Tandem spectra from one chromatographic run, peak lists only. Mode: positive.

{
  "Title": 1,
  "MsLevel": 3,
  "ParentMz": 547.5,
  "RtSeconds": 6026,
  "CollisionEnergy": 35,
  "mass": [173.1,185.2,251.0,260.9,277.3,279.2,285.3,296.9,367.3,401.7,427.5,431.6,437.3,455.7,463.7,473.5,529.6,547.8],
  "y": [3.2,8.4,4.4,26.2,3.1,36.7,9.5,3.2,24.4,9.4,7.8,3.6,15.7,13.1,2.8,11.7,100.0,5.2]
}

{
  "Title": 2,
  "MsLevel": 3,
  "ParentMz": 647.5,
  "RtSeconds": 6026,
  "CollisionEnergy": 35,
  "mass": [236.8,295.3,351.3,353.6,401.2,409.1,517.4,519.4,532.6,555.6,610.8,611.9,629.7],
  "y": [16.6,35.9,41.5,6.2,49.0,8.6,25.8,38.4,22.4,18.5,13.4,5.5,100.0]
}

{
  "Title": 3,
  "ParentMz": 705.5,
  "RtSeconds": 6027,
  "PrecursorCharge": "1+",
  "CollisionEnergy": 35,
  "mass": [319.3,335.2,336.2,351.6,353.3,367.4,375.2,391.4,392.5,409.3,410.4,503.4,547.5,548.6,564.8,565.6,575.5,577.6,590.4,593.6,603.7,604.5,605.5,606.6,621.5,687.6,688.5,705.3],
  "y": [10.1,10.5,5.1,5.7,62.0,4.8,8.0,6.7,5.4,100.0,15.4,3.8,34.4,5.0,3.8,4.2,6.6,3.9,4.6,4.5,6.8,9.2,37.9,6.6,4.9,33.4,7.8,4.2]
}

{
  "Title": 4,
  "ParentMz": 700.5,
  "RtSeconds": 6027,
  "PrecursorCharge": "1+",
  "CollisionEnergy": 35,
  "mass": [349.3,352.5,407.4,409.6,459.8,507.3,508.4,532.9,536.6,547.4,548.5,560.5,564.8,571.4,572.2,575.3,601.4,602.3,613.4,620.7,629.2,644.0,647.0,648.5,667.1,682.6,683.7,684.5],
  "y": [100.0,24.5,55.9,29.4,31.4,55.7,66.9,53.7,28.4,66.1,38.4,31.4,24.1,42.9,42.9,58.6,91.8,32.6,40.1,29.0,57.4,34.9,54.0,42.7,34.3,57.3,74.2,38.5]
}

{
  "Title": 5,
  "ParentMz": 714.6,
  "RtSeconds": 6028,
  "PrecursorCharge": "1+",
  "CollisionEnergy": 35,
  "mass": [229.2,351.6,352.7,353.3,369.5,384.4,424.3,489.5,505.4,507.4,515.6,525.3,528.9,529.6,531.6,546.5,547.5,564.8,573.6,610.7,611.6,628.5,629.5,646.4,647.5,665.3,696.2,697.7],
  "y": [4.4,4.2,4.2,10.1,4.4,4.4,4.3,11.8,5.7,100.0,4.0,14.9,5.2,31.5,7.7,22.7,75.8,8.0,7.1,8.7,14.9,6.6,59.1,14.0,46.1,9.7,10.5,4.2]
}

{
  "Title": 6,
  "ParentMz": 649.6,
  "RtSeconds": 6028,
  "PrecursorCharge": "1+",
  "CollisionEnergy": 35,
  "mass": [244.6,251.5,263.1,295.3,311.3,319.5,323.2,339.3,341.3,351.1,353.4,361.1,367.3,369.2,385.4,411.4,447.6,463.3,500.1,519.5,557.7,575.5,576.2,591.5,592.9,593.6,613.7,631.5],
  "y": [11.3,6.9,6.0,4.7,5.6,3.8,8.2,6.3,6.5,23.7,11.7,5.9,17.3,36.9,9.1,5.4,4.4,5.9,4.5,6.3,4.9,100.0,5.3,7.7,10.9,21.3,5.1,59.8]
}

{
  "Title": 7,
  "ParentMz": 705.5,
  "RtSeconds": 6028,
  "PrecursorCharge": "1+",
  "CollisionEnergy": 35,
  "mass": [319.4,335.3,337.2,353.3,354.3,375.4,391.5,393.4,409.4,410.4,411.4,426.4,435.7,475.6,481.4,547.4,548.6,565.6,567.1,591.7,603.3,605.7,606.5,622.8,671.4,675.3,687.7,688.7],
  "y": [14.0,3.0,9.1,100.0,13.0,12.2,4.7,9.4,90.3,25.1,2.8,5.0,2.8,2.9,3.3,29.2,13.7,13.5,3.5,8.0,3.7,26.1,6.5,8.2,3.5,5.4,28.8,12.0]
}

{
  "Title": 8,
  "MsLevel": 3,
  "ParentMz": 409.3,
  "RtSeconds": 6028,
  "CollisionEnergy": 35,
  "mass": [353.3],
  "y": [100.0]
}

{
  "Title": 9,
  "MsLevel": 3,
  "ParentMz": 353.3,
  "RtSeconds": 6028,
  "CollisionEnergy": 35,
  "mass": [335.3],
  "y": [100.0]
}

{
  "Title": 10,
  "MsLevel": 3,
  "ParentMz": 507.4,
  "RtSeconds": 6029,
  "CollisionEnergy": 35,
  "mass": [144.9,163.2,189.3,223.3,227.3,233.2,243.4,261.2,279.1,285.5,289.2,297.6,335.2,391.1,415.5,433.4,479.7],
  "y": [5.0,14.1,9.3,5.4,57.5,9.7,14.0,70.0,100.0,10.6,15.1,40.2,8.0,7.5,12.7,18.3,12.4]
}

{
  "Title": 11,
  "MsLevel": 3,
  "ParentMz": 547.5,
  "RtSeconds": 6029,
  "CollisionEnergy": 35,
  "mass": [164.9,195.1,213.1,243.2,245.4,263.3,292.4,293.6,313.5,433.5,473.3,519.5,529.6],
  "y": [35.0,39.1,10.3,11.2,18.6,14.1,30.2,20.9,33.4,10.8,52.7,6.4,100.0]
}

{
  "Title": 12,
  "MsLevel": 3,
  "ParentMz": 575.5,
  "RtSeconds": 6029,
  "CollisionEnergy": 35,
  "mass": [197.4,245.3,263.1,323.2,341.3,437.6,449.6,477.7,479.6,557.4,559.8],
  "y": [21.9,100.0,18.0,65.5,18.2,26.5,46.7,24.5,51.9,15.6,39.5]
}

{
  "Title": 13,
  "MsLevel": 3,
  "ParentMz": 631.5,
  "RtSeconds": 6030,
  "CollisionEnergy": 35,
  "mass": [233.4,243.3,288.3,293.9,354.6,356.2,395.3,464.8,517.8,557.3,559.5,613.7,614.8],
  "y": [13.5,15.5,9.9,7.0,8.8,8.1,8.9,15.2,7.1,39.6,8.1,100.0,6.6]
}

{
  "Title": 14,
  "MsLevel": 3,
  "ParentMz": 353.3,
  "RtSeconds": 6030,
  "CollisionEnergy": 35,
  "mass": [291.5],
  "y": [100.0]
}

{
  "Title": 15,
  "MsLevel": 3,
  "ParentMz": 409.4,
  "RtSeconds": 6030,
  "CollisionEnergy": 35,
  "mass": [353.3,354.3],
  "y": [100.0,4.4]
}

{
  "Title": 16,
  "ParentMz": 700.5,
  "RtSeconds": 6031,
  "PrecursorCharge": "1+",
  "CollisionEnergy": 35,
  "mass": [317.4,333.1,335.3,349.3,353.9,373.2,389.5,405.4,406.3,407.4,409.3,571.7,575.4,587.3,589.5,601.6,616.5,629.4,634.4,645.5,647.4,648.6,655.3,665.7,667.7,673.7,683.6,684.8],
  "y": [24.8,27.3,18.8,79.5,14.7,21.7,40.5,27.7,14.2,19.7,16.3,16.0,13.5,32.4,20.8,45.0,16.0,16.8,15.2,39.4,19.4,21.0,15.1,28.1,27.1,23.5,100.0,17.9]
}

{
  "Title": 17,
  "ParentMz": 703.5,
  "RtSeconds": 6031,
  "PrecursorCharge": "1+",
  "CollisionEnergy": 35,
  "mass": [291.2,335.3,351.4,353.3,391.4,393.5,399.6,407.4,409.5,410.4,503.4,527.7,533.8,559.5,563.5,575.4,577.5,589.4,592.0,602.9,603.6,606.0,617.6,619.7,635.5,645.4,685.4,686.4],
  "y": [11.0,59.4,37.6,55.0,25.5,19.0,17.0,36.6,18.8,12.8,13.0,19.0,16.5,19.2,73.5,22.9,27.4,70.0,12.9,19.8,100.0,13.0,22.4,11.1,11.4,12.8,98.7,47.4]
}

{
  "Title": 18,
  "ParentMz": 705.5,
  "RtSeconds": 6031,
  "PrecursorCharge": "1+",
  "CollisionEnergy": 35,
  "mass": [283.3,319.4,335.3,336.2,337.2,338.4,352.4,353.3,354.2,375.4,391.1,393.2,409.3,410.3,423.4,450.2,547.5,548.5,552.4,579.4,591.5,593.6,595.5,605.6,606.6,646.7,687.6,688.5],
  "y": [9.1,10.3,3.9,5.1,4.0,3.8,8.9,60.2,11.3,16.7,7.4,9.1,100.0,12.9,3.4,3.7,34.2,23.8,3.7,8.2,5.9,8.7,3.7,19.3,10.2,3.9,35.9,15.9]
}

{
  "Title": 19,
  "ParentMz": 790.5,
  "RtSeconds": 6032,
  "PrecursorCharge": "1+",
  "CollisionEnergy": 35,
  "mass": [283.3,371.5,388.3,407.5,419.3,492.6,532.7,578.6,588.9,597.9,614.5,631.6,632.5,633.5,644.6,654.5,655.4,672.8,673.4,693.8,705.4,737.6,738.4,754.3,755.4,772.6,773.3,774.4],
  "y": [41.3,8.0,7.7,25.3,13.4,10.9,11.2,10.6,9.5,6.2,18.8,9.0,44.0,18.4,5.9,24.8,15.8,8.2,9.2,5.9,9.9,19.3,19.8,25.1,60.4,73.1,62.0,100.0]
}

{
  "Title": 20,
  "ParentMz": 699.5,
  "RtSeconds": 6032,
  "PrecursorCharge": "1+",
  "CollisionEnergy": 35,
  "mass": [316.8,331.4,349.7,353.4,389.3,403.2,428.1,433.3,447.9,457.8,463.4,465.5,533.3,538.3,546.3,567.5,585.8,599.7,618.6,632.7,639.4,641.4,645.7,646.8,649.6,664.2,681.7,682.7],
  "y": [26.7,39.4,24.0,42.0,22.4,37.3,17.9,25.8,64.4,37.3,15.0,19.3,20.1,42.8,16.3,47.8,40.6,38.6,22.4,16.0,24.3,17.9,80.0,28.5,16.1,100.0,59.8,36.6]
}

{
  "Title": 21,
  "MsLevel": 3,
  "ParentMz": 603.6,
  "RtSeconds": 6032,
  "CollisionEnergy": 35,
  "mass": [240.1,391.3,463.5,475.4],
  "y": [75.7,100.0,70.8,89.8]
}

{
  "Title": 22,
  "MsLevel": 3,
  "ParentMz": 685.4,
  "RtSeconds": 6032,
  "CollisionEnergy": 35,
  "mass": [199.4,243.3,473.2,630.3],
  "y": [69.3,52.1,100.0,98.1]
}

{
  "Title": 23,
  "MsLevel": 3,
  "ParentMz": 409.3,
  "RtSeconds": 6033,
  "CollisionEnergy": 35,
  "mass": [279.3,317.1,335.4,353.2],
  "y": [5.0,4.6,17.3,100.0]
}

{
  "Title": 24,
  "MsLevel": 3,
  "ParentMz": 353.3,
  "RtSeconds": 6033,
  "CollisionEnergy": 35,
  "mass": [136.1,195.0,198.4,283.0,335.3],
  "y": [21.8,53.8,72.6,38.8,100.0]
}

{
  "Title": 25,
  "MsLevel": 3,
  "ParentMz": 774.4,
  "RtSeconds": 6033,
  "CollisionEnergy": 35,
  "mass": [351.0,597.5,614.3,632.5,675.7,755.5],
  "y": [52.5,28.1,100.0,91.3,30.6,66.9]
}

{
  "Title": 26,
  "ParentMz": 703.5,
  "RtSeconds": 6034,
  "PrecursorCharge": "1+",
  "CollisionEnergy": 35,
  "mass": [319.4,333.4,335.4,337.3,351.4,353.4,363.3,391.4,402.6,406.3,407.3,409.5,423.3,445.7,503.5,521.6,533.5,563.5,577.4,585.6,589.5,597.9,603.5,604.6,617.7,647.8,651.0,685.3],
  "y": [11.2,9.6,27.5,9.7,39.6,18.6,11.6,53.3,7.3,16.2,28.7,12.0,7.0,15.7,10.9,11.3,7.5,29.1,12.7,7.9,41.4,7.8,100.0,13.7,17.2,7.3,7.7,50.9]
}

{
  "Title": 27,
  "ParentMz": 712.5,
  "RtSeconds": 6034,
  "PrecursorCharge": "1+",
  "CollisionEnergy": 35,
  "mass": [269.1,299.5,301.3,351.4,367.4,397.4,414.4,423.3,431.2,435.6,445.4,463.4,477.5,503.5,505.4,507.5,517.5,527.5,529.5,533.3,545.4,563.0,609.5,627.5,645.6,663.4,677.4,694.7],
  "y": [12.0,9.1,10.3,18.3,11.3,7.5,7.1,20.6,8.9,13.0,6.1,25.1,5.9,7.4,22.7,7.6,6.3,28.3,9.8,6.4,100.0,14.8,24.1,50.0,66.6,18.8,6.4,11.1]
}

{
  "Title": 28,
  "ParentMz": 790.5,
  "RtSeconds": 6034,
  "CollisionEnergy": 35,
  "mass": [309.1,315.1,464.4,475.5,491.5,509.4,531.5,591.4,613.6,614.6,631.6,632.4,649.6,654.5,672.4,714.8,734.8,736.6,753.0,754.4,759.5,768.3,772.3,773.5,774.3],
  "y": [2.4,2.8,2.3,2.2,2.8,4.4,2.5,3.0,16.4,20.0,18.3,57.3,6.2,48.2,24.9,3.9,2.0,7.4,3.7,98.3,3.7,2.1,100.0,5.9,2.4]
}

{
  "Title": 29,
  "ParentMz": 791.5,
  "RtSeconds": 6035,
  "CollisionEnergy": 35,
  "mass": [279.4,283.3,433.4,492.3,535.8,579.8,591.3,595.5,597.9,614.8,615.5,632.5,633.6,635.3,655.6,672.1,673.1,686.2,713.8,730.0,737.4,742.5,755.1,755.7,771.8,772.5,773.5,774.4],
  "y": [7.8,44.2,18.9,9.0,14.8,7.9,14.3,9.7,18.8,30.5,14.8,84.8,18.0,23.0,16.0,16.4,9.7,15.2,9.2,22.2,10.8,8.1,86.8,73.2,10.8,100.0,78.2,54.7]
}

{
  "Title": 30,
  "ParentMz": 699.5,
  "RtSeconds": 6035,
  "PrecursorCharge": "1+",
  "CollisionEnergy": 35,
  "mass": [271.2,278.3,283.5,349.2,381.4,383.4,405.2,409.5,421.4,425.2,446.5,458.7,492.6,504.1,507.0,546.4,569.2,571.3,585.3,600.0,614.6,628.3,631.8,646.7,664.5,680.5,681.4,682.5],
  "y": [18.5,27.0,30.3,38.5,42.4,69.8,20.4,52.8,22.3,66.5,17.8,50.1,33.2,56.2,30.1,31.6,23.5,32.3,32.1,18.3,20.5,26.8,22.9,31.8,49.5,100.0,67.9,19.7]
}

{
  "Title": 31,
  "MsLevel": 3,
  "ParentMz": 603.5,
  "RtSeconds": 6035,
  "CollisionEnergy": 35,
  "mass": [291.2,391.5,431.4,463.4,477.6,489.3,503.4,545.5,585.3],
  "y": [35.6,41.7,5.1,61.2,8.6,100.0,41.6,21.2,34.0]
}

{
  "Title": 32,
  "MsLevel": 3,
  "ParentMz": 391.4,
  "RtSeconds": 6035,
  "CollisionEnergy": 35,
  "mass": [215.4,217.7,218.8,221.1,335.4],
  "y": [20.3,63.8,77.8,57.2,100.0]
}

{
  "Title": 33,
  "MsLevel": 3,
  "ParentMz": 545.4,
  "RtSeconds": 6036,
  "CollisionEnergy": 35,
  "mass": [235.3,288.9,417.6,429.6,453.3,489.8,527.5],
  "y": [5.3,4.7,16.2,10.9,6.3,5.4,100.0]
}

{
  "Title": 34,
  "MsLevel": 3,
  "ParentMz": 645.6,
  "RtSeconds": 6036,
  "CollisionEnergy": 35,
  "mass": [279.1,293.4,341.1,351.4,353.6,360.3,369.4,381.6,399.6,535.6,609.5,627.6],
  "y": [13.8,8.2,6.1,11.3,2.5,3.8,3.2,7.7,18.2,50.2,20.7,100.0]
}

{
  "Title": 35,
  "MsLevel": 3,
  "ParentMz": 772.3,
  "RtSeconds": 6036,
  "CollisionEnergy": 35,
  "mass": [359.5,379.5,583.5,613.5,631.3,754.5],
  "y": [10.7,12.9,12.6,32.3,100.0,34.7]
}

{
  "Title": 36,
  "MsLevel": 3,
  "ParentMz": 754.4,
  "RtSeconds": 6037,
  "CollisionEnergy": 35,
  "mass": [222.6,259.0,283.1,339.7,613.7],
  "y": [10.5,27.1,24.8,12.5,100.0]
}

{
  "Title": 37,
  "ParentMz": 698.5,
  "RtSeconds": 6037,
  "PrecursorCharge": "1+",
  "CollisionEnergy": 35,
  "mass": [268.4,351.1,352.7,363.3,373.3,387.5,415.3,423.5,431.6,441.5,445.7,463.5,466.8,505.3,517.5,527.3,531.6,545.4,571.3,587.0,587.7,597.4,613.7,645.4,649.6,663.4,680.0,681.2],
  "y": [13.5,17.8,12.7,8.8,10.1,11.7,15.8,16.0,14.1,41.8,21.0,16.2,11.3,70.4,26.1,24.2,9.1,11.6,9.0,18.8,24.4,11.8,27.7,100.0,8.8,42.7,40.0,27.2]
}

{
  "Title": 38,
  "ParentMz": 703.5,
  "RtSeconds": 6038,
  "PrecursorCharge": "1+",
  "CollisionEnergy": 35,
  "mass": [283.4,335.4,336.3,337.3,351.3,353.4,373.3,390.3,391.3,407.4,409.2,463.2,477.7,503.3,533.4,547.1,553.7,563.4,564.4,575.4,577.4,603.6,614.5,619.5,646.4,654.4,685.0,686.3],
  "y": [30.5,21.4,16.8,11.4,59.0,31.4,19.6,13.5,100.0,60.8,54.2,17.2,16.2,19.6,30.6,15.0,16.3,52.7,21.2,12.5,35.5,44.0,20.9,18.0,11.1,12.8,67.6,98.2]
}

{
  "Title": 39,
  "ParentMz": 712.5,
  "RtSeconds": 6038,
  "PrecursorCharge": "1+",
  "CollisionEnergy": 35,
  "mass": [351.3,353.3,367.4,383.4,423.3,431.4,449.4,463.4,505.4,517.5,519.6,521.5,523.5,527.5,531.5,535.4,545.4,563.4,599.3,609.4,626.5,627.4,644.3,645.6,662.3,663.4,693.6,694.5],
  "y": [23.1,10.6,8.2,13.5,14.1,11.5,6.2,21.6,24.5,6.4,5.6,7.7,10.7,25.1,6.3,8.7,100.0,16.6,6.1,17.3,8.3,68.8,11.7,74.2,10.5,19.7,15.0,18.3]
}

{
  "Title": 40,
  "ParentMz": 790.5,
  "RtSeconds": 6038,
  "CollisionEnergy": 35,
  "mass": [477.5,487.6,491.5,613.2,614.5,631.3,632.4,654.6,668.4,672.3,674.6,716.8,727.9,735.9,736.6,754.4,755.3,771.9,772.6,773.4],
  "y": [2.1,2.5,7.2,2.9,22.1,8.7,49.5,30.6,3.9,20.5,2.5,3.1,3.4,3.2,19.4,45.4,6.7,10.5,100.0,6.4]
}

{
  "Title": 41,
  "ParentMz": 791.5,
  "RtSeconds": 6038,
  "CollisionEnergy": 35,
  "mass": [283.4,433.0,491.5,492.4,507.5,518.3,536.6,550.0,614.0,614.7,615.4,631.5,632.5,633.3,654.2,655.6,657.3,673.5,693.4,717.8,733.6,737.6,754.6,755.4,756.3,772.7,773.5,774.6],
  "y": [58.1,28.4,20.5,4.9,8.2,7.5,16.0,4.5,24.4,9.3,33.8,8.5,24.4,59.7,21.6,59.3,13.2,10.2,5.4,11.8,7.6,16.4,18.4,100.0,5.3,49.6,82.9,68.8]
}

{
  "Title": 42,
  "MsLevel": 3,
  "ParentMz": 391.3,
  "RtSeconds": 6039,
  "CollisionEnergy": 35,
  "mass": [335.4],
  "y": [100.0]
}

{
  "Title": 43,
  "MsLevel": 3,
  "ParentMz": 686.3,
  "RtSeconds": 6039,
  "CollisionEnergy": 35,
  "mass": [266.8,271.2,283.3,335.3,391.3,455.3,629.9,675.4],
  "y": [29.3,62.5,100.0,13.0,67.9,27.1,38.5,26.2]
}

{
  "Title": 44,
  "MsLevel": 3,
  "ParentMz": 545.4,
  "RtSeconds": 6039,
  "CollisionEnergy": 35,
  "mass": [225.2,277.4,293.5,305.0,327.4,331.9,365.5,367.1,369.0,395.4,509.5,527.5],
  "y": [7.0,30.0,20.6,26.6,8.2,20.6,22.7,40.5,41.7,35.7,69.8,100.0]
}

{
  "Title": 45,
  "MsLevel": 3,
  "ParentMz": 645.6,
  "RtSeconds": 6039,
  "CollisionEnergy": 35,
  "mass": [201.2,225.6,261.2,263.0,267.6,273.3,293.2,351.6,355.4,367.5,379.3,413.6,425.7,437.3,545.8,563.4,571.6,589.6,599.7,627.5],
  "y": [11.5,25.9,6.5,28.7,12.7,24.5,23.7,4.8,9.8,25.8,10.2,14.5,5.1,27.0,31.6,20.0,21.4,19.7,21.3,100.0]
}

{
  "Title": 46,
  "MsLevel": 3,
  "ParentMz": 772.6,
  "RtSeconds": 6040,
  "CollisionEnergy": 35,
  "mass": [215.2,240.5,351.5,362.2,613.7,631.4,754.3,754.9,755.7],
  "y": [8.4,5.6,11.4,4.4,26.4,100.0,65.3,14.5,6.0]
}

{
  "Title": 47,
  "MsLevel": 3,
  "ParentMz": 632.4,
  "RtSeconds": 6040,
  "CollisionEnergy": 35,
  "mass": [163.4,267.1,319.3,362.3,374.1,491.7,614.4],
  "y": [3.3,9.6,7.3,27.2,3.7,83.0,100.0]
}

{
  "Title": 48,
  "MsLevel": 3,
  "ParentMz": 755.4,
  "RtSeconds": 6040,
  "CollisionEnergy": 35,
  "mass": [302.1,524.6,613.7,614.5],
  "y": [19.9,4.7,17.2,100.0]
}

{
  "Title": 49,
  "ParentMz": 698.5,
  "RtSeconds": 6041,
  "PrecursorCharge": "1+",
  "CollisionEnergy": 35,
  "mass": [206.2,277.1,278.5,347.2,349.4,351.5,369.0,387.4,405.4,441.2,442.5,457.7,523.6,530.5,551.7,599.7,627.5,630.6,631.6,638.5,645.6,648.4,653.3,663.6,666.6,679.0,680.0,681.6],
  "y": [44.3,29.2,25.1,43.9,35.1,39.6,37.4,25.5,25.4,31.6,25.5,36.0,53.5,23.3,25.8,24.0,100.0,43.0,76.0,29.8,75.5,38.3,40.6,59.6,46.8,24.1,68.3,25.8]
}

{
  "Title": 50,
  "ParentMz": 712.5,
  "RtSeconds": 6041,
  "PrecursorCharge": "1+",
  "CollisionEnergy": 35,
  "mass": [267.1,269.2,323.5,327.4,328.3,351.2,353.4,413.4,445.6,463.7,471.2,487.6,505.0,505.6,515.5,521.6,527.5,545.4,547.4,553.7,627.4,644.9,645.6,655.5,662.9,663.6,675.7,693.7],
  "y": [7.0,9.2,11.5,14.2,6.6,35.3,6.2,10.4,7.2,16.8,12.6,18.5,21.1,19.8,7.5,6.4,9.6,100.0,7.8,6.2,41.6,11.5,80.1,6.6,18.1,19.7,7.8,15.9]
}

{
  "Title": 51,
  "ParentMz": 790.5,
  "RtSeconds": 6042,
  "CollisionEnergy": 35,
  "mass": [313.1,337.3,462.0,491.5,498.7,594.6,613.8,614.5,623.6,631.5,632.4,649.4,654.5,659.7,672.3,711.1,736.3,740.9,743.5,753.7,754.5,772.4],
  "y": [2.4,2.0,2.5,4.5,2.6,3.4,12.2,14.9,2.9,8.2,44.3,5.4,40.0,2.9,14.3,4.0,10.8,2.4,2.1,3.8,68.9,100.0]
}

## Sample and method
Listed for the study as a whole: food metagenome, blank sample
MS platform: LTQ-FT (Thermo Fisher Scientific)
Sample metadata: food: Pork hum; organism: food metagenome
Project: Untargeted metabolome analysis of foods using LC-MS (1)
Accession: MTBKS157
